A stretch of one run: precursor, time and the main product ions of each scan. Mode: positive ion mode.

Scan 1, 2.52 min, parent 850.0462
{"data": {"120.081": 14, "127.096": 12, "135.005": 14, "255.082": 15, "256.968": 12, "307.987": 12, "310.149": 15, "363.841": 16, "462.227": 12, "603.074": 19, "644.294": 16, "675.947": 15, "706.111": 14, "709.917": 22, "725.015": 12, "808.000": 100, "808.990": 26, "850.036": 28}}

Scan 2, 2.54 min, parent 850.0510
{"data": {"104.108": 11, "138.902": 10, "201.064": 11, "236.964": 10, "237.121": 10, "319.934": 13, "343.039": 10, "420.271": 10, "642.864": 10, "687.893": 11, "691.751": 11, "717.549": 11, "736.882": 10, "756.762": 12, "782.349": 11, "808.002": 100, "809.014": 17, "850.046": 23}}

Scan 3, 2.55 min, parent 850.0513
{"data": {"215.969": 12, "222.153": 10, "222.983": 16, "242.940": 9, "248.916": 14, "342.183": 10, "414.808": 11, "424.994": 12, "451.947": 12, "555.993": 11, "563.960": 13, "566.820": 10, "577.326": 9, "653.858": 10, "655.110": 13, "675.975": 17, "808.006": 100, "809.014": 24}}

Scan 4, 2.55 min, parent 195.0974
{"data": {"89.059": 67, "91.053": 39, "105.033": 53, "108.087": 74, "131.980": 86, "135.042": 56, "137.096": 56, "138.066": 79, "145.022": 67, "154.086": 70, "155.106": 81, "164.983": 72, "167.097": 100, "177.060": 56, "177.124": 67, "179.116": 61}}

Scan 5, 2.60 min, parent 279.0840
{"data": {"125.134": 2, "135.038": 2, "141.961": 2, "149.028": 2, "159.090": 2, "192.103": 1, "196.005": 2, "196.091": 1, "202.108": 2, "207.023": 2, "221.073": 1, "222.888": 2, "236.950": 2, "255.054": 2, "261.071": 20, "262.083": 4, "277.031": 2, "279.085": 100}}

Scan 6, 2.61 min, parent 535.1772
{"data": {"217.090": 10, "218.977": 6, "221.046": 6, "232.907": 7, "279.008": 6, "279.052": 6, "279.084": 100, "280.085": 32, "284.958": 6, "285.136": 8, "291.033": 7, "296.012": 6, "325.074": 6, "341.195": 7, "359.189": 6, "405.482": 6, "483.006": 6, "509.016": 6}}

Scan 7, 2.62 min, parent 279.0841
{"data": {"83.088": 4, "123.098": 6, "135.973": 5, "161.073": 5, "177.003": 5, "188.133": 5, "192.880": 4, "193.014": 4, "208.815": 5, "209.107": 5, "215.011": 5, "218.992": 5, "220.903": 4, "233.116": 6, "243.049": 5, "261.074": 12, "277.304": 5, "279.085": 100}}

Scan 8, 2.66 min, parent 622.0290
{"data": {"182.078": 3, "186.959": 3, "229.915": 4, "232.918": 4, "244.931": 4, "245.095": 4, "254.927": 3, "267.941": 3, "269.938": 3, "323.920": 3, "337.182": 4, "393.975": 5, "415.967": 3, "440.986": 3, "477.989": 6, "540.009": 10, "559.308": 3, "622.028": 100}}

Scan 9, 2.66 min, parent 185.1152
{"data": {"84.958": 24, "89.039": 17, "98.988": 15, "105.031": 14, "113.960": 11, "139.102": 11, "145.016": 24, "156.059": 17, "157.139": 12, "161.012": 19, "161.968": 15, "162.049": 18, "163.006": 25, "166.905": 16, "167.109": 12, "179.001": 15, "181.042": 20, "185.115": 100}}

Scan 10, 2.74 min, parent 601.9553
{"data": {"110.069": 36, "127.090": 21, "136.078": 19, "143.118": 33, "171.081": 20, "263.139": 68, "310.144": 20, "310.890": 15, "373.986": 16, "480.217": 16, "544.928": 100, "545.257": 62, "545.514": 16, "545.550": 18, "545.595": 16, "557.266": 20, "591.296": 20, "601.953": 19}}

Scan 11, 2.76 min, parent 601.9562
{"data": {"86.097": 20, "146.016": 16, "211.059": 18, "213.089": 16, "430.502": 15, "438.238": 24, "462.177": 19, "509.161": 20, "514.161": 16, "525.673": 30, "544.908": 20, "544.948": 20, "545.256": 100, "545.587": 68, "545.915": 17, "576.262": 15, "577.268": 26, "599.823": 18}}

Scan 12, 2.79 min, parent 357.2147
{"data": {"77.035": 8, "81.069": 21, "95.084": 10, "115.035": 19, "124.121": 17, "143.094": 60, "145.051": 20, "159.063": 29, "168.191": 12, "188.093": 8, "202.114": 22, "216.124": 76, "250.158": 75, "281.118": 12, "291.194": 15, "296.205": 12, "355.203": 17, "357.215": 100}}

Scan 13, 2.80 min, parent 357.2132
{"data": {"102.090": 28, "123.047": 17, "123.114": 22, "137.094": 15, "202.110": 45, "216.123": 72, "222.906": 14, "243.095": 21, "250.155": 100, "251.076": 19, "291.194": 15, "296.024": 15, "298.214": 19, "308.971": 17, "321.202": 15, "324.217": 18, "341.117": 16, "355.218": 23}}

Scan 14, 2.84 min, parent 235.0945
{"data": {"124.039": 9, "130.976": 11, "137.024": 11, "141.992": 9, "142.078": 6, "144.978": 9, "147.001": 10, "166.160": 10, "177.004": 10, "193.038": 10, "193.084": 8, "195.035": 7, "198.933": 10, "204.123": 7, "205.086": 7, "209.034": 7, "212.982": 7, "235.093": 100}}

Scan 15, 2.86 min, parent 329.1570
{"data": {"83.018": 7, "123.044": 8, "166.103": 8, "196.105": 7, "203.093": 8, "211.089": 9, "216.128": 7, "227.057": 9, "237.022": 8, "239.059": 7, "245.070": 8, "255.119": 10, "257.172": 8, "263.010": 11, "305.055": 8, "312.173": 8, "327.162": 7, "329.160": 100}}

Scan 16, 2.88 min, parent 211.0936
{"data": {"97.989": 14, "109.063": 14, "111.044": 12, "127.953": 17, "135.109": 9, "137.001": 11, "147.083": 17, "149.061": 14, "155.075": 16, "169.951": 10, "174.073": 15, "177.041": 12, "178.058": 12, "187.008": 12, "192.138": 12, "193.077": 15, "202.998": 15, "211.096": 100}}

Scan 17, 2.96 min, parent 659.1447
{"data": {"86.096": 16, "117.064": 13, "197.131": 15, "213.111": 14, "215.137": 19, "242.104": 13, "275.123": 13, "337.825": 13, "377.064": 15, "429.420": 12, "432.870": 13, "508.264": 13, "517.294": 18, "551.786": 12, "587.285": 16, "648.324": 13, "655.569": 17, "659.139": 100}}

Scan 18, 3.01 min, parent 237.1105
{"data": {"107.082": 12, "123.086": 22, "134.991": 7, "165.004": 16, "177.120": 16, "181.036": 10, "191.120": 33, "194.150": 5, "194.976": 15, "212.952": 22, "215.023": 15, "218.929": 14, "219.931": 19, "237.110": 100}}

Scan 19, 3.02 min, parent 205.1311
{"data": {"84.960": 9, "114.950": 4, "141.941": 4, "144.990": 7, "147.023": 6, "162.005": 8, "163.043": 9, "163.070": 8, "163.098": 9, "169.086": 5, "173.076": 7, "175.012": 8, "176.970": 8, "178.121": 25, "201.115": 11, "205.132": 100}}

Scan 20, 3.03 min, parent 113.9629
{"data": {"99.005": 12, "113.964": 100}}

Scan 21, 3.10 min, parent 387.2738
{"data": {"149.019": 4, "178.118": 13, "205.131": 100, "206.134": 16, "207.143": 4}}

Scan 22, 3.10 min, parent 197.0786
{"data": {"101.057": 9, "115.957": 8, "125.036": 15, "128.071": 9, "134.939": 8, "137.098": 10, "139.060": 9, "139.110": 11, "156.966": 7, "163.117": 8, "166.901": 7, "172.058": 14, "175.014": 8, "179.057": 10, "179.087": 8, "181.117": 7, "185.987": 11, "197.080": 100}}

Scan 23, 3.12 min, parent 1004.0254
{"data": {"82.944": 8, "193.005": 8, "237.959": 8, "245.112": 8, "274.081": 10, "343.877": 8, "353.803": 10, "496.952": 11, "630.054": 9, "800.793": 10, "846.685": 8, "863.711": 8, "887.645": 9, "912.692": 8, "921.975": 8, "943.992": 100, "945.006": 21, "975.209": 11}}

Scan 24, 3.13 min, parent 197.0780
{"data": {"113.961": 9, "123.081": 9, "123.115": 5, "125.971": 9, "126.063": 6, "133.067": 4, "133.101": 8, "145.103": 7, "154.123": 10, "162.019": 5, "170.978": 6, "179.069": 6, "179.097": 7, "179.144": 9, "181.085": 6, "181.102": 6, "184.079": 13, "197.075": 100}}

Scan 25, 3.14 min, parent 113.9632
{"data": {"90.947": 12, "99.014": 7, "113.963": 100}}

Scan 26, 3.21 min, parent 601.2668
{"data": {"119.036": 7, "184.110": 9, "197.073": 10, "224.108": 9, "225.107": 8, "227.120": 13, "228.116": 7, "240.089": 10, "255.112": 60, "257.128": 9, "283.112": 9, "285.125": 17, "286.130": 9, "299.138": 14, "300.145": 7, "301.121": 36, "383.435": 8, "601.268": 100}}

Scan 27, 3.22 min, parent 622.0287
{"data": {"120.082": 12, "166.087": 7, "167.087": 3, "212.910": 2, "228.909": 3, "287.940": 3, "311.088": 2, "331.955": 3, "351.958": 5, "393.958": 3, "393.989": 2, "455.982": 2, "477.981": 3, "510.144": 3, "540.005": 4, "558.028": 3, "611.238": 3, "622.032": 100}}

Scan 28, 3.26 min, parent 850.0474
{"data": {"112.016": 8, "136.073": 8, "143.116": 8, "239.086": 8, "245.000": 11, "319.940": 9, "321.919": 9, "554.943": 9, "564.888": 11, "583.883": 9, "609.776": 10, "622.030": 8, "808.005": 100, "809.007": 16, "845.730": 10, "846.386": 11, "846.945": 8, "850.056": 26}}

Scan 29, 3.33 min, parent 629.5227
{"data": {"86.095": 31, "110.071": 27, "115.085": 16, "155.079": 13, "245.131": 15, "263.141": 15, "453.909": 13, "471.921": 43, "472.268": 20, "488.230": 33, "488.565": 13, "488.912": 20, "539.589": 100, "539.923": 82, "540.249": 40, "540.591": 13, "540.917": 17, "573.247": 15}}

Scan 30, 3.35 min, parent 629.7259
{"data": {"86.094": 29, "115.082": 22, "152.101": 25, "155.077": 31, "159.086": 20, "237.069": 29, "349.202": 21, "421.196": 21, "447.078": 21, "471.942": 24, "488.233": 21, "503.609": 24, "539.595": 100, "539.921": 55, "540.251": 30, "540.286": 25, "540.589": 42, "590.914": 21}}

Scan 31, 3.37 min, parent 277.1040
{"data": {"81.064": 6, "84.964": 6, "118.042": 6, "138.067": 5, "145.016": 5, "147.082": 7, "165.009": 5, "173.099": 6, "175.085": 6, "218.960": 6, "224.827": 5, "230.999": 7, "232.171": 15, "233.171": 7, "237.104": 9, "240.956": 6, "243.074": 5, "277.104": 100}}

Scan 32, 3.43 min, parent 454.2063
{"data": {"86.098": 8, "104.105": 4, "137.062": 5, "190.958": 6, "193.085": 5, "208.070": 4, "216.986": 5, "228.038": 6, "236.027": 5, "251.130": 9, "260.160": 5, "276.146": 5, "278.175": 100, "279.181": 25, "280.172": 4, "341.060": 4, "380.017": 5, "454.210": 11}}

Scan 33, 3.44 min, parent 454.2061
{"data": {"102.070": 16, "110.073": 11, "175.074": 15, "212.128": 10, "228.035": 10, "237.109": 12, "253.149": 11, "264.058": 18, "277.185": 11, "278.175": 100, "279.184": 31, "304.054": 13, "328.066": 13, "329.201": 10, "370.158": 14, "372.234": 10, "415.235": 11, "452.130": 11}}

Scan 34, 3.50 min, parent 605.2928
{"data": {"113.020": 18, "173.122": 19, "184.073": 59, "231.095": 100, "256.112": 20, "283.115": 21, "287.135": 17, "295.108": 18, "317.162": 32, "332.009": 18, "389.211": 18, "392.881": 27, "414.209": 69, "417.213": 40, "440.158": 18, "535.287": 20, "554.288": 18, "573.185": 20}}

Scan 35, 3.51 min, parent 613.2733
{"data": {"104.106": 20, "185.076": 9, "231.105": 10, "276.932": 13, "326.657": 10, "367.227": 10, "386.166": 9, "391.185": 11, "412.707": 32, "413.204": 19, "448.689": 10, "484.729": 14, "484.940": 11, "486.284": 11, "518.081": 10, "592.331": 12, "611.336": 11, "613.277": 100}}

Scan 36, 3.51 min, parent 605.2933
{"data": {"86.096": 20, "104.106": 28, "126.057": 19, "184.070": 41, "184.095": 20, "186.075": 34, "225.119": 26, "231.098": 100, "261.074": 19, "269.170": 20, "288.875": 19, "301.157": 26, "325.012": 29, "332.793": 21, "414.207": 39, "418.201": 30, "580.301": 24, "602.251": 24}}

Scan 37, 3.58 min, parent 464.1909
{"data": {"137.059": 13, "175.076": 5, "203.070": 60, "204.074": 8, "288.160": 100, "289.162": 21, "464.194": 52}}

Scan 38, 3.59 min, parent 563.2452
{"data": {"172.993": 20, "199.021": 42, "257.084": 18, "300.034": 19, "370.101": 17, "384.933": 20, "387.206": 48, "415.113": 20, "439.029": 23, "442.680": 20, "500.259": 18, "507.499": 20, "524.765": 21, "538.168": 19, "540.457": 17, "540.497": 28, "558.025": 22, "563.253": 100}}

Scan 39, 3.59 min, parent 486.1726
{"data": {"142.947": 6, "157.087": 7, "160.991": 5, "251.047": 5, "254.137": 6, "270.080": 5, "288.160": 5, "310.142": 100, "311.144": 18, "312.146": 6, "328.151": 10, "343.748": 6, "349.136": 5, "359.030": 5, "378.688": 6, "401.187": 7, "433.186": 6, "486.176": 36}}

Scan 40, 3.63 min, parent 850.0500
{"data": {"183.944": 7, "228.181": 9, "245.949": 8, "275.037": 7, "339.942": 7, "462.957": 11, "463.010": 7, "513.221": 7, "514.957": 7, "543.962": 14, "561.960": 7, "564.991": 7, "597.945": 7, "663.017": 8, "807.997": 100, "818.646": 7, "844.563": 8, "850.038": 30}}

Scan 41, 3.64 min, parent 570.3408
{"data": {"104.107": 20, "115.037": 8, "124.987": 6, "184.073": 100, "257.089": 8, "271.061": 6, "291.056": 8, "294.075": 6, "323.157": 9, "391.926": 7, "404.069": 9, "448.875": 6, "453.261": 8, "492.267": 10, "520.011": 7, "552.327": 28, "567.266": 8, "570.341": 78}}

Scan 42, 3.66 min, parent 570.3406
{"data": {"86.097": 11, "104.104": 13, "121.101": 11, "184.072": 92, "211.110": 10, "228.082": 10, "275.037": 10, "295.854": 10, "311.183": 11, "394.207": 16, "399.191": 12, "438.985": 11, "526.279": 16, "530.486": 12, "534.321": 21, "552.335": 52, "564.054": 10, "570.340": 100}}

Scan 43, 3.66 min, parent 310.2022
{"data": {"85.027": 68, "107.081": 15, "123.039": 13, "132.989": 19, "151.034": 16, "152.937": 19, "165.990": 15, "180.064": 16, "198.019": 33, "199.940": 14, "240.023": 16, "243.097": 15, "263.113": 17, "267.056": 29, "274.092": 16, "283.105": 23, "305.036": 34, "310.205": 100}}

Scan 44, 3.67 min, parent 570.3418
{"data": {"104.111": 10, "177.107": 5, "184.072": 45, "185.076": 8, "186.079": 5, "268.922": 5, "299.073": 5, "408.995": 4, "412.208": 10, "462.134": 6, "463.180": 6, "465.148": 5, "507.182": 6, "509.996": 6, "527.179": 7, "552.326": 10, "553.303": 4, "570.338": 100}}

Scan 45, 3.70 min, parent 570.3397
{"data": {"104.108": 24, "104.132": 7, "124.998": 8, "177.071": 7, "178.104": 8, "184.072": 86, "185.086": 14, "188.106": 8, "207.102": 7, "258.112": 8, "302.956": 10, "303.026": 7, "395.252": 7, "398.032": 8, "412.195": 7, "434.232": 8, "552.345": 11, "570.339": 100}}

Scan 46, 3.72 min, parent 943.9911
{"data": {"126.052": 15, "245.016": 16, "295.145": 15, "308.047": 15, "310.193": 15, "344.898": 15, "352.935": 19, "355.211": 15, "362.034": 15, "385.197": 25, "497.006": 15, "565.046": 15, "575.447": 20, "598.905": 22, "717.653": 17, "773.998": 15, "810.573": 19, "943.991": 100}}

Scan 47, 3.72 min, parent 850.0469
{"data": {"144.067": 9, "154.049": 8, "228.925": 9, "235.132": 8, "543.979": 8, "693.979": 8, "696.013": 7, "706.450": 9, "750.834": 7, "762.387": 8, "808.010": 100, "808.987": 13, "809.021": 13, "813.323": 7, "816.903": 11, "831.899": 7, "847.320": 7, "850.049": 27}}

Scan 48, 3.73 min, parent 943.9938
{"data": {"175.036": 11, "210.093": 12, "265.137": 11, "316.802": 9, "346.010": 10, "431.072": 12, "441.171": 10, "485.178": 9, "507.493": 12, "542.807": 9, "656.134": 9, "704.557": 13, "772.942": 11, "820.832": 11, "878.819": 11, "909.471": 16, "916.944": 10, "943.992": 100}}

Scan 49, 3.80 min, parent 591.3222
{"data": {"159.109": 10, "184.073": 18, "185.073": 10, "187.110": 10, "217.013": 13, "237.102": 13, "266.140": 10, "268.773": 9, "326.155": 9, "343.166": 100, "344.170": 35, "345.180": 9, "354.041": 9, "407.202": 11, "460.802": 10, "470.265": 21, "589.658": 11, "591.318": 16}}

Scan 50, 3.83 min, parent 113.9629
{"data": {"100.933": 10, "113.963": 100}}

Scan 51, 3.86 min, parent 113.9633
{"data": {"90.945": 9, "108.957": 8, "113.965": 100}}

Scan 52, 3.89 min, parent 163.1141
{"data": {"78.997": 13, "84.045": 14, "127.074": 13, "127.094": 11, "128.017": 11, "128.050": 12, "133.981": 12, "140.058": 12, "142.049": 18, "145.101": 24, "145.982": 11, "149.071": 12, "150.029": 11, "152.063": 12, "152.992": 11, "156.981": 10, "160.074": 16, "163.115": 100}}

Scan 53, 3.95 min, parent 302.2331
{"data": {"85.028": 31, "86.030": 7, "113.056": 4, "164.950": 5, "165.993": 5, "204.004": 7, "219.021": 4, "243.156": 14, "246.018": 5, "248.809": 4, "256.980": 6, "261.866": 5, "267.090": 5, "269.112": 5, "275.028": 5, "283.037": 6, "295.241": 5, "302.235": 100}}

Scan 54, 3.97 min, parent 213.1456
{"data": {"84.936": 9, "84.960": 8, "125.988": 8, "127.065": 10, "136.924": 6, "151.007": 9, "159.010": 12, "159.984": 7, "167.080": 8, "167.994": 6, "170.035": 8, "183.030": 7, "188.982": 7, "189.134": 10, "190.036": 6, "194.017": 16, "201.060": 7, "213.146": 100}}

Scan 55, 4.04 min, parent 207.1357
{"data": {"79.055": 15, "84.960": 29, "108.068": 16, "133.065": 15, "140.013": 13, "164.037": 11, "164.121": 13, "165.105": 20, "178.990": 18, "184.972": 17, "207.134": 100}}

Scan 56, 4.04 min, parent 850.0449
{"data": {"121.081": 10, "211.143": 9, "245.938": 14, "246.920": 16, "339.166": 9, "407.148": 9, "455.736": 9, "543.957": 12, "592.782": 9, "653.024": 10, "723.975": 10, "727.653": 11, "755.152": 11, "762.400": 9, "808.002": 100, "808.990": 21, "840.228": 13, "850.054": 13}}

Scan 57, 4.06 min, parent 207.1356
{"data": {"121.098": 8, "125.991": 12, "133.062": 8, "138.004": 8, "143.047": 5, "149.951": 5, "177.063": 9, "180.085": 14, "189.088": 3, "190.024": 8, "191.140": 9, "198.020": 8, "201.060": 12, "202.976": 10, "207.135": 100}}

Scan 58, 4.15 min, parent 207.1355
{"data": {"99.044": 3, "105.071": 2, "136.050": 2, "138.982": 3, "147.115": 2, "149.016": 3, "149.056": 2, "151.110": 3, "163.110": 2, "164.121": 6, "167.036": 3, "171.028": 3, "179.027": 3, "184.067": 3, "191.993": 4, "204.979": 4, "207.137": 100}}

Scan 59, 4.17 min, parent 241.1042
{"data": {"97.906": 11, "99.044": 22, "116.992": 7, "123.084": 13, "136.901": 7, "153.052": 11, "156.142": 17, "163.149": 7, "166.979": 15, "182.967": 14, "185.985": 22, "207.137": 15, "216.998": 6, "218.038": 16, "219.111": 10, "241.105": 100}}

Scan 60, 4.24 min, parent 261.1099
{"data": {"107.050": 5, "118.083": 4, "128.977": 5, "136.070": 4, "163.042": 5, "181.021": 12, "182.976": 5, "191.002": 5, "192.998": 6, "194.942": 4, "201.072": 4, "202.085": 4, "205.046": 3, "219.111": 7, "237.031": 4, "238.045": 4, "253.783": 4, "261.110": 100}}

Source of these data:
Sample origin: Homo sapiens
Instrument: maXis 4G
Preparation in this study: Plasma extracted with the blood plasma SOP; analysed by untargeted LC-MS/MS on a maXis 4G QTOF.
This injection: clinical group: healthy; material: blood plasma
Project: Nobel twin study blood plasma
